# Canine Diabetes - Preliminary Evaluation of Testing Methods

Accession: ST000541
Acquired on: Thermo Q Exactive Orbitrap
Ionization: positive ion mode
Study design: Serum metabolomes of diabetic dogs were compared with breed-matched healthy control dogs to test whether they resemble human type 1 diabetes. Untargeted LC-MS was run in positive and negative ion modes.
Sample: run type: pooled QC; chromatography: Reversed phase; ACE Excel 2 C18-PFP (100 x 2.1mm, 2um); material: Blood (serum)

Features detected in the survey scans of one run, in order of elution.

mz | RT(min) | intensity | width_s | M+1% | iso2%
137.0959 | 9.63 | 3.1e5 | 2 | 9 | -
89.5066 | 9.63 | 1.3e6 | 3 | - | -
90.5068 | 9.63 | 2.9e5 | 4 | - | -
464.1907 | 9.66 | 7.9e5 | 2 | 24 | 7
100.0328 | 9.66 | 2.8e5 | 43 | - | -
278.1955 | 9.66 | 3.6e5 | 3 | 16 | -
111.5407 | 9.67 | 9.4e5 | 4 | - | -
171.5532 | 9.67 | 8.0e5 | 3 | 20 | -
192.0664 | 9.67 | 4.2e5 | 3 | 25 | -
79.0178 | 9.67 | 2.9e5 | 8 | - | -
125.0596 | 9.67 | 1.8e6 | 2 | 7 | -
161.0805 | 9.67 | 1.5e6 | 2 | 10 | -
537.2637 | 9.67 | 9.4e5 | 3 | 23 | 6
531.2466 | 9.67 | 9.2e5 | 3 | 31 | 6
211.1324 | 9.67 | 6.0e5 | 2 | 13 | -
155.5783 | 9.67 | 5.9e5 | 4 | - | -
342.0986 | 9.67 | 5.4e5 | 3 | - | -
115.0752 | 9.67 | 5.1e5 | 2 | 6 | -
186.0767 | 9.67 | 3.4e5 | 3 | 27 | -
331.1056 | 9.67 | 3.2e5 | 4 | 18 | -
285.1093 | 9.67 | 2.6e5 | 3 | - | -
308.1825 | 9.67 | 2.4e5 | 3 | 18 | -
341.0902 | 9.67 | 2.2e5 | 4 | - | -
292.2114 | 9.67 | 5.7e5 | 3 | 18 | -
291.1171 | 9.67 | 4.6e5 | 3 | 17 | -
113.0354 | 9.67 | 2.7e5 | 5 | - | -
176.0916 | 9.68 | 3.0e5 | 3 | 29 | -
173.0742 | 9.68 | 6.2e5 | 3 | - | -
185.0839 | 9.69 | 3.2e5 | 4 | - | -
223.1324 | 9.69 | 3.1e5 | 3 | 16 | -
326.1265 | 9.69 | 7.6e5 | 4 | - | -
164.0687 | 9.69 | 6.4e5 | 4 | 18 | -
171.1011 | 9.69 | 1.8e6 | 2 | 9 | -
189.1117 | 9.69 | 9.7e5 | 2 | 12 | -
177.0906 | 9.69 | 9.6e5 | 2 | 11 | -
233.1741 | 9.69 | 3.3e5 | 4 | 15 | -
242.1745 | 9.70 | 8.6e5 | 2 | 15 | -
125.0959 | 9.70 | 4.3e5 | 2 | 5 | -
264.1577 | 9.70 | 2.9e5 | 1 | 14 | -
255.1567 | 9.70 | 2.8e5 | 4 | - | -
89.5066 | 9.71 | 1.2e6 | 3 | - | -
146.0598 | 9.72 | 4.7e5 | 2 | - | -
153.0907 | 9.72 | 2.5e5 | 3 | 12 | -
89.5066 | 9.73 | 1.3e6 | 3 | - | -
82.0221 | 9.73 | 5.5e5 | 2 | - | -
90.5067 | 9.73 | 2.7e5 | 2 | - | -
155.1063 | 9.74 | 6.8e5 | 3 | 11 | -
245.1377 | 9.75 | 2.3e5 | 2 | - | -
233.0778 | 9.75 | 7.7e5 | 2 | 12 | -
249.1090 | 9.75 | 5.7e5 | 2 | 15 | -
152.1068 | 9.75 | 2.4e5 | 2 | - | -
272.1847 | 9.75 | 2.2e5 | 2 | 18 | -
227.1273 | 9.76 | 5.9e5 | 2 | 14 | -
79.0178 | 9.76 | 2.6e5 | 4 | - | -
149.0594 | 9.76 | 2.2e5 | 2 | - | -
244.1539 | 9.77 | 4.0e5 | 2 | 12 | -
264.1799 | 9.77 | 1.2e6 | 2 | 15 | -
125.0960 | 9.77 | 4.3e5 | 2 | 12 | -
155.5784 | 9.77 | 3.5e5 | 2 | 30 | -
186.0768 | 9.77 | 2.4e5 | 2 | 18 | -
189.1118 | 9.77 | 1.2e6 | 2 | 8 | -
342.0988 | 9.77 | 3.6e5 | 2 | 17 | 32
531.2468 | 9.77 | 3.4e5 | 1 | 30 | -
291.1173 | 9.77 | 2.9e5 | 2 | - | -
537.2638 | 9.77 | 2.7e5 | 1 | 34 | -
181.1220 | 9.77 | 2.5e5 | 2 | - | -
211.1323 | 9.77 | 2.5e5 | 3 | 15 | -
326.1267 | 9.78 | 6.3e5 | 2 | 16 | -
276.0407 | 9.79 | 4.9e5 | 2 | 12 | -
254.0587 | 9.79 | 1.3e6 | 2 | 12 | 4
89.5067 | 9.79 | 1.1e6 | 1 | - | -
79.0178 | 9.79 | 2.6e5 | 1 | - | -
82.0221 | 9.80 | 5.1e5 | 6 | - | -
89.5067 | 9.80 | 1.3e6 | 2 | - | -
286.2006 | 9.80 | 1.1e6 | 3 | 16 | -
151.1115 | 9.81 | 3.9e5 | 3 | 14 | -
147.5540 | 9.81 | 2.8e5 | 2 | - | -
246.1694 | 9.81 | 6.0e5 | 2 | - | -
79.0178 | 9.81 | 2.7e5 | 3 | - | -
109.1012 | 9.81 | 2.2e5 | 3 | - | -
179.1062 | 9.81 | 2.2e5 | 2 | - | -
188.5805 | 9.82 | 4.9e5 | 2 | 24 | -
133.1010 | 9.82 | 4.0e5 | 2 | 10 | -
294.1004 | 9.82 | 2.6e5 | 2 | 14 | -
156.5594 | 9.82 | 2.2e5 | 2 | 18 | -
176.0534 | 9.82 | 2.2e5 | 2 | 22 | -
260.1850 | 9.82 | 9.4e5 | 2 | 14 | -
95.0438 | 9.82 | 2.5e5 | 16 | - | -
82.5371 | 9.83 | 3.2e5 | 8 | - | -
102.0062 | 9.83 | 2.7e5 | 4 | - | -
240.1587 | 9.84 | 4.5e5 | 2 | 16 | -
172.0698 | 9.84 | 3.7e5 | 2 | - | -
159.1166 | 9.84 | 3.2e5 | 2 | - | -
261.1091 | 9.84 | 3.2e5 | 3 | 14 | -
205.1220 | 9.84 | 2.9e5 | 4 | - | -
256.1533 | 9.84 | 2.6e5 | 3 | 13 | -
227.1272 | 9.85 | 1.2e6 | 4 | 13 | -
249.1091 | 9.85 | 1.8e6 | 1 | 13 | -
182.5805 | 9.85 | 1.7e6 | 2 | 21 | -
139.1115 | 9.85 | 9.9e5 | 2 | 10 | -
222.1007 | 9.85 | 7.7e5 | 1 | 20 | -
282.1006 | 9.85 | 5.2e5 | 2 | 15 | -
141.5539 | 9.85 | 5.1e5 | 2 | - | -
244.1537 | 9.85 | 5.0e5 | 4 | - | -
298.0728 | 9.85 | 3.8e5 | 2 | 13 | 15
150.5593 | 9.85 | 3.8e5 | 2 | 17 | -
121.1011 | 9.85 | 3.3e5 | 2 | 10 | -
443.1946 | 9.85 | 2.6e5 | 1 | 22 | -
323.1272 | 9.85 | 2.6e5 | 2 | 19 | -
157.1221 | 9.85 | 2.5e5 | 2 | - | -
154.0785 | 9.86 | 2.5e5 | 2 | 28 | -
242.6140 | 9.86 | 2.4e5 | 2 | - | -
130.0650 | 9.86 | 6.7e5 | 2 | 12 | -
367.2081 | 9.86 | 3.0e5 | 2 | 23 | -
79.0178 | 9.86 | 2.7e5 | 1 | - | -
318.2267 | 9.87 | 8.2e5 | 2 | 15 | -
304.2111 | 9.87 | 4.8e5 | 2 | 15 | -
171.1376 | 9.87 | 3.5e5 | 2 | 13 | -
327.2157 | 9.88 | 2.6e5 | 2 | 20 | -
363.2156 | 9.88 | 1.5e6 | 2 | 21 | 3
89.5066 | 9.88 | 1.2e6 | 2 | - | -
262.6246 | 9.88 | 2.5e5 | 2 | 36 | -
82.0221 | 9.88 | 5.5e5 | 2 | - | -
82.5371 | 9.89 | 3.8e5 | 6 | - | -
90.5068 | 9.89 | 3.0e5 | 4 | - | -
168.0671 | 9.89 | 3.0e5 | 2 | 14 | -
209.1167 | 9.89 | 2.9e5 | 3 | 13 | -
98.0135 | 9.89 | 2.6e5 | 42 | - | -
174.0672 | 9.89 | 3.5e5 | 2 | 23 | -
83.5169 | 9.89 | 2.2e5 | 2 | - | -
197.1167 | 9.90 | 3.1e5 | 3 | 13 | -
171.1012 | 9.90 | 2.4e5 | 3 | - | -
232.1537 | 9.90 | 2.2e5 | 2 | - | -
155.0594 | 9.90 | 3.0e5 | 2 | 20 | -
189.1117 | 9.91 | 4.3e5 | 2 | 9 | -
79.0178 | 9.91 | 2.2e5 | 2 | - | -
442.3365 | 9.91 | 2.1e5 | 5 | 29 | -
277.1403 | 9.91 | 4.1e5 | 2 | 17 | -
173.1168 | 9.91 | 4.0e5 | 2 | 9 | -
113.0958 | 9.91 | 3.6e5 | 2 | - | -
147.0619 | 9.91 | 2.9e5 | 2 | - | -
151.0751 | 9.91 | 3.6e5 | 3 | 11 | -
237.1477 | 9.91 | 3.1e5 | 2 | 17 | -
90.5067 | 9.92 | 2.9e5 | 1 | - | -
89.5066 | 9.93 | 1.3e6 | 3 | - | -
296.0698 | 9.93 | 5.4e5 | 3 | 14 | -
372.1575 | 9.93 | 2.6e5 | 2 | 23 | 35
223.1686 | 9.93 | 3.9e5 | 3 | 21 | -
327.2157 | 9.93 | 2.7e5 | 2 | 19 | -
152.0162 | 9.94 | 6.2e5 | 2 | 8 | 7
222.1459 | 9.94 | 3.3e5 | 7 | - | -
157.1220 | 9.95 | 1.0e6 | 2 | 10 | -
82.0221 | 9.95 | 6.1e5 | 7 | - | -
139.1115 | 9.95 | 5.4e5 | 2 | 12 | -
167.0852 | 9.95 | 3.6e5 | 2 | 14 | -
90.5067 | 9.95 | 3.2e5 | 1 | - | -
89.5066 | 9.95 | 1.3e6 | 3 | - | -
249.0905 | 9.96 | 2.8e5 | 2 | 12 | -
166.0754 | 9.96 | 1.2e6 | 2 | 15 | -
170.1172 | 9.96 | 9.9e5 | 2 | 12 | -
146.0641 | 9.96 | 4.7e5 | 2 | - | -
154.9899 | 9.96 | 4.3e5 | 88 | - | -
153.5483 | 9.96 | 3.9e5 | 2 | 15 | -
152.1067 | 9.96 | 1.7e6 | 2 | 9 | -
124.1119 | 9.96 | 7.8e5 | 2 | 9 | -
362.1160 | 9.96 | 4.9e5 | 2 | 19 | -
113.0959 | 9.99 | 3.8e5 | 2 | - | -
274.2005 | 9.99 | 2.6e5 | 1 | - | -
293.1352 | 9.99 | 2.5e5 | 2 | 21 | -
251.1247 | 9.99 | 1.3e6 | 1 | 14 | -
229.1429 | 9.99 | 1.3e6 | 2 | 13 | -
211.1324 | 9.99 | 4.3e5 | 2 | 10 | -
216.1589 | 9.99 | 3.9e5 | 2 | 14 | -
271.1531 | 9.99 | 3.3e5 | 2 | 16 | -
263.1247 | 9.99 | 2.5e5 | 2 | - | -
258.1691 | 10.00 | 3.8e5 | 2 | 14 | -
241.1427 | 10.00 | 3.6e5 | 4 | 21 | -
151.5440 | 10.00 | 1.8e6 | 3 | - | -
194.0520 | 10.00 | 8.7e5 | 2 | 20 | -
119.0490 | 10.00 | 6.0e5 | 2 | 8 | -
304.1147 | 10.00 | 4.8e5 | 2 | 17 | -
223.0491 | 10.00 | 4.5e5 | 2 | 20 | -
346.0702 | 10.00 | 2.9e5 | 2 | 17 | -
175.5356 | 10.00 | 2.8e5 | 2 | 17 | -
123.0439 | 10.01 | 1.2e6 | 2 | 8 | -
172.0573 | 10.01 | 9.0e5 | 3 | 17 | -
173.1171 | 10.01 | 6.6e5 | 4 | 10 | -
147.0438 | 10.01 | 5.7e5 | 2 | 10 | -
224.1276 | 10.01 | 5.1e5 | 2 | 16 | -
273.0750 | 10.01 | 4.6e5 | 2 | 35 | -
200.1641 | 10.01 | 4.3e5 | 9 | 14 | -
159.5302 | 10.01 | 4.2e5 | 3 | 18 | -
201.5702 | 10.01 | 3.1e5 | 2 | 21 | -
607.2224 | 10.01 | 3.0e5 | 1 | 33 | -
601.2061 | 10.01 | 2.9e5 | 2 | 36 | -
326.0964 | 10.01 | 2.9e5 | 2 | 15 | -
107.0485 | 10.01 | 2.7e5 | 2 | - | -
402.1328 | 10.01 | 2.7e5 | 3 | - | -
366.0850 | 10.01 | 2.6e5 | 3 | 18 | -
152.5604 | 10.01 | 2.6e5 | 2 | 27 | -
305.0435 | 10.01 | 2.4e5 | 3 | - | -
164.0685 | 10.01 | 2.2e5 | 3 | 23 | -
79.0178 | 10.01 | 2.7e5 | 9 | - | -
174.5425 | 10.01 | 2.2e5 | 3 | - | -
127.1116 | 10.01 | 6.2e5 | 2 | 10 | -
152.0459 | 10.01 | 2.8e5 | 3 | - | -
212.1639 | 10.01 | 2.2e5 | 2 | - | -
230.1746 | 10.02 | 4.6e5 | 2 | 12 | -
167.5754 | 10.02 | 3.1e5 | 3 | 19 | -
252.1565 | 10.02 | 2.7e5 | 2 | 17 | -
143.1064 | 10.02 | 2.2e5 | 3 | - | -
249.1092 | 10.03 | 9.6e5 | 1 | 15 | -
147.0620 | 10.03 | 4.9e5 | 3 | - | -
209.1165 | 10.03 | 3.1e5 | 2 | 15 | -
281.1352 | 10.03 | 2.3e5 | 2 | 20 | -
227.1272 | 10.03 | 7.5e5 | 2 | 15 | -
312.2161 | 10.03 | 4.2e5 | 2 | 18 | -
272.1851 | 10.03 | 2.2e5 | 1 | - | -
169.1220 | 10.03 | 4.9e5 | 3 | 16 | -
187.1325 | 10.04 | 6.8e5 | 2 | 13 | -
154.0698 | 10.04 | 4.9e5 | 2 | 13 | -
265.0812 | 10.04 | 4.1e5 | 2 | 14 | -
216.1953 | 10.04 | 2.1e5 | 2 | - | -
89.5066 | 10.04 | 1.1e6 | 2 | - | -
90.5068 | 10.04 | 3.3e5 | 3 | - | -
223.1687 | 10.05 | 2.7e5 | 4 | 14 | -
82.0221 | 10.05 | 5.5e5 | 3 | - | -
202.1433 | 10.05 | 3.6e5 | 2 | - | -
263.1611 | 10.05 | 2.3e5 | 3 | 16 | -
92.5223 | 10.06 | 4.1e5 | 12 | - | -
137.0959 | 10.06 | 2.9e5 | 3 | - | -
83.5169 | 10.06 | 2.3e5 | 3 | - | -
158.5700 | 10.06 | 2.2e5 | 2 | 15 | -
82.5371 | 10.07 | 3.3e5 | 2 | - | -
286.2006 | 10.07 | 2.4e5 | 2 | 15 | -
90.5067 | 10.08 | 3.3e5 | 2 | - | -
201.1117 | 10.08 | 2.7e5 | 2 | - | -
99.0138 | 10.08 | 2.3e5 | 19 | - | -
361.2000 | 10.08 | 2.3e5 | 2 | 21 | -
333.1534 | 10.08 | 3.8e5 | 2 | 18 | -
89.5066 | 10.09 | 1.4e6 | 1 | - | -
209.0803 | 10.09 | 2.6e5 | 2 | 16 | -
82.0220 | 10.09 | 5.8e5 | 1 | - | -
97.5144 | 10.09 | 2.5e5 | 56 | - | -
82.5371 | 10.09 | 3.2e5 | 2 | - | -
259.1533 | 10.10 | 2.4e5 | 2 | 14 | -
90.5067 | 10.10 | 3.8e5 | 1 | - | -
171.1012 | 10.10 | 2.4e5 | 3 | 13 | -
94.0451 | 10.10 | 1.8e6 | 89 | - | -
89.5066 | 10.10 | 1.5e6 | 2 | - | -
109.0224 | 10.10 | 7.0e5 | 88 | - | -
70.0125 | 10.11 | 7.7e5 | 32 | - | -
95.0438 | 10.12 | 2.3e5 | 2 | - | -
261.1090 | 10.13 | 3.7e5 | 3 | 14 | -
90.5068 | 10.13 | 3.8e5 | 7 | - | -
158.5461 | 10.14 | 3.3e5 | 2 | 15 | -
300.2162 | 10.14 | 2.5e5 | 2 | - | -
179.0593 | 10.14 | 8.5e5 | 2 | 22 | -
254.1379 | 10.14 | 8.2e5 | 2 | 13 | -
95.0438 | 10.14 | 2.4e5 | 2 | - | -
229.1429 | 10.14 | 3.8e5 | 3 | 13 | -
102.0074 | 10.14 | 2.9e5 | 5 | - | -
83.5168 | 10.15 | 2.3e5 | 4 | - | -
79.0178 | 10.15 | 2.1e5 | 6 | - | -
293.1351 | 10.16 | 2.4e5 | 3 | - | -
89.5066 | 10.17 | 1.3e6 | 1 | - | -
213.1457 | 10.17 | 5.9e5 | 2 | 13 | -
199.1323 | 10.17 | 2.5e5 | 3 | - | -
310.2004 | 10.19 | 4.9e5 | 3 | 22 | -
280.1425 | 10.19 | 3.6e5 | 2 | 39 | -
157.0856 | 10.19 | 1.3e6 | 2 | 8 | -
278.1956 | 10.19 | 1.3e6 | 2 | 14 | -
175.0961 | 10.19 | 6.1e5 | 2 | 8 | -
179.5801 | 10.19 | 5.1e5 | 2 | 23 | -
340.1422 | 10.19 | 3.1e5 | 2 | - | -
79.0178 | 10.19 | 2.6e5 | 3 | - | -
170.5748 | 10.20 | 1.8e6 | 2 | 17 | -
89.5066 | 10.20 | 1.2e6 | 2 | - | -
95.0438 | 10.21 | 2.8e5 | 8 | - | -
82.5371 | 10.21 | 3.3e5 | 5 | - | -
229.1429 | 10.23 | 5.2e5 | 2 | 12 | -
82.0221 | 10.23 | 5.2e5 | 2 | - | -
79.0178 | 10.23 | 2.4e5 | 7 | - | -
82.5371 | 10.24 | 3.2e5 | 1 | - | -
82.0221 | 10.24 | 5.0e5 | 2 | - | -
89.5066 | 10.25 | 1.2e6 | 1 | - | -
90.5067 | 10.25 | 4.0e5 | 3 | - | -
295.1510 | 10.26 | 2.3e5 | 4 | 20 | -
191.0880 | 10.26 | 4.9e5 | 2 | 19 | -
243.1585 | 10.27 | 1.1e6 | 2 | 13 | -
283.1510 | 10.27 | 3.8e5 | 2 | 17 | -
170.5748 | 10.27 | 2.3e5 | 2 | 19 | -
83.5168 | 10.27 | 2.2e5 | 2 | - | -
89.5066 | 10.28 | 1.2e6 | 2 | - | -
82.5371 | 10.28 | 3.0e5 | 1 | - | -
82.0221 | 10.28 | 5.5e5 | 2 | - | -
90.5067 | 10.28 | 4.0e5 | 2 | - | -
92.5223 | 10.28 | 3.8e5 | 20 | - | -
332.2422 | 10.29 | 3.5e5 | 2 | 18 | -
89.5066 | 10.29 | 1.3e6 | 1 | - | -
82.5371 | 10.29 | 3.2e5 | 2 | - | -
221.0915 | 10.29 | 2.3e5 | 2 | 13 | -
83.5168 | 10.29 | 2.1e5 | 2 | - | -
271.1532 | 10.32 | 9.7e5 | 2 | 16 | -
89.5066 | 10.33 | 1.1e6 | 2 | - | -
243.1585 | 10.34 | 1.0e6 | 2 | 13 | -
261.1690 | 10.34 | 6.3e5 | 2 | 14 | 9
283.1510 | 10.34 | 3.3e5 | 2 | 16 | -
90.5067 | 10.34 | 4.4e5 | 2 | - | -
191.0880 | 10.34 | 4.1e5 | 2 | 23 | -
171.1376 | 10.35 | 7.1e5 | 2 | 12 | -
305.1950 | 10.35 | 5.5e5 | 2 | 18 | -
327.1770 | 10.35 | 3.2e5 | 2 | 18 | -
153.1272 | 10.35 | 2.9e5 | 2 | - | -
364.1955 | 10.37 | 4.8e5 | 2 | 20 | -
89.5066 | 10.38 | 1.1e6 | 2 | - | -
347.1690 | 10.38 | 9.4e5 | 2 | 16 | -
213.5748 | 10.38 | 5.1e5 | 2 | 21 | -
215.1272 | 10.38 | 4.6e5 | 2 | 12 | -
369.1512 | 10.38 | 2.1e5 | 2 | 25 | -
82.5371 | 10.38 | 3.1e5 | 2 | - | -
317.1487 | 10.38 | 2.9e5 | 2 | 20 | -
89.5066 | 10.40 | 1.1e6 | 1 | - | -
90.5068 | 10.41 | 4.5e5 | 4 | - | -
82.5371 | 10.41 | 2.9e5 | 1 | - | -
82.0221 | 10.41 | 5.5e5 | 5 | - | -
322.1793 | 10.41 | 4.2e5 | 2 | 26 | -
95.0438 | 10.41 | 2.7e5 | 12 | - | -
257.2257 | 10.42 | 3.1e5 | 2 | 22 | -
82.5371 | 10.42 | 2.9e5 | 3 | - | -
148.5616 | 10.43 | 4.4e5 | 2 | - | -
135.1166 | 10.43 | 4.3e5 | 2 | 11 | -
157.5671 | 10.43 | 2.9e5 | 2 | - | -
312.0882 | 10.43 | 2.8e5 | 2 | 16 | 30
171.1376 | 10.43 | 2.5e5 | 2 | - | -
181.1220 | 10.43 | 2.4e5 | 3 | 14 | -
361.2212 | 10.43 | 2.4e5 | 2 | 18 | -
173.1168 | 10.43 | 2.2e5 | 2 | - | -
189.5883 | 10.44 | 1.8e6 | 2 | 16 | -
153.1271 | 10.44 | 8.0e5 | 2 | 12 | -
236.1163 | 10.44 | 5.1e5 | 2 | 25 | -
296.1161 | 10.44 | 4.3e5 | 2 | 15 | -
337.1426 | 10.44 | 3.4e5 | 2 | 17 | -
161.0864 | 10.44 | 2.2e5 | 2 | 31 | -
250.1430 | 10.44 | 2.1e5 | 2 | 19 | -
82.0220 | 10.45 | 4.1e5 | 1 | - | -
427.2658 | 10.45 | 1.3e6 | 2 | 23 | 5
310.2004 | 10.45 | 1.2e6 | 3 | 20 | -
466.3156 | 10.45 | 7.1e5 | 2 | 29 | 6
273.1478 | 10.45 | 3.0e5 | 2 | 32 | -
102.0066 | 10.46 | 2.7e5 | 9 | - | -
405.2837 | 10.47 | 6.3e5 | 2 | 26 | -
90.5068 | 10.47 | 4.6e5 | 4 | - | -
242.6322 | 10.47 | 3.5e5 | 2 | 23 | -
274.2006 | 10.47 | 3.3e5 | 2 | 15 | -
260.1850 | 10.47 | 2.6e5 | 2 | 16 | -
387.2733 | 10.47 | 2.4e5 | 2 | 25 | -
175.0751 | 10.47 | 1.5e6 | 2 | 19 | -
211.1323 | 10.47 | 1.4e6 | 2 | 12 | -
246.1694 | 10.47 | 8.1e5 | 2 | - | -
82.0221 | 10.47 | 4.7e5 | 2 | - | -
263.1247 | 10.49 | 5.1e5 | 4 | 16 | -
82.0220 | 10.49 | 5.1e5 | 1 | - | -
167.5752 | 10.49 | 3.8e5 | 2 | 15 | -
155.1063 | 10.50 | 6.4e5 | 3 | 10 | -
90.5067 | 10.50 | 4.6e5 | 2 | - | -
147.0619 | 10.50 | 3.0e5 | 2 | - | -
92.5223 | 10.50 | 3.2e5 | 2 | - | -
82.5371 | 10.50 | 3.0e5 | 6 | - | -
237.1015 | 10.51 | 1.5e6 | 2 | 16 | -
259.0835 | 10.51 | 9.4e5 | 2 | 15 | -
241.1427 | 10.52 | 8.8e5 | 4 | 13 | -
82.0220 | 10.52 | 5.4e5 | 1 | - | -
223.1322 | 10.52 | 2.7e5 | 2 | 18 | -
191.1062 | 10.52 | 3.1e5 | 2 | 14 | -
255.1583 | 10.53 | 2.3e5 | 4 | 15 | -
182.5985 | 10.54 | 2.5e5 | 2 | - | -
226.1794 | 10.55 | 1.3e6 | 2 | 14 | -
266.1719 | 10.55 | 7.1e5 | 2 | 15 | -
130.0649 | 10.55 | 4.7e5 | 2 | 12 | -
92.5223 | 10.55 | 3.0e5 | 10 | - | -
82.0221 | 10.56 | 4.7e5 | 2 | - | -
89.5066 | 10.57 | 1.1e6 | 6 | - | -
310.2003 | 10.57 | 3.2e5 | 3 | 22 | -
226.1431 | 10.58 | 2.3e5 | 2 | - | -
427.2657 | 10.59 | 1.4e6 | 2 | 23 | 5
82.0221 | 10.59 | 4.7e5 | 1 | - | -
387.2731 | 10.59 | 4.0e5 | 2 | 28 | -
405.2836 | 10.59 | 3.6e5 | 2 | 23 | -
242.6322 | 10.59 | 3.2e5 | 2 | 25 | -
422.3102 | 10.59 | 2.3e5 | 2 | 25 | -
273.1689 | 10.60 | 7.2e5 | 2 | 16 | -
243.1585 | 10.60 | 5.2e5 | 2 | 15 | -
102.0066 | 10.60 | 2.7e5 | 7 | - | -
227.1636 | 10.61 | 1.2e6 | 2 | 14 | -
185.1168 | 10.62 | 1.3e6 | 2 | 12 | -
182.5804 | 10.62 | 4.2e5 | 2 | 19 | -
302.2318 | 10.62 | 4.1e5 | 2 | 19 | -
157.1221 | 10.62 | 2.2e5 | 3 | 13 | -
171.1012 | 10.63 | 3.0e5 | 2 | 9 | -
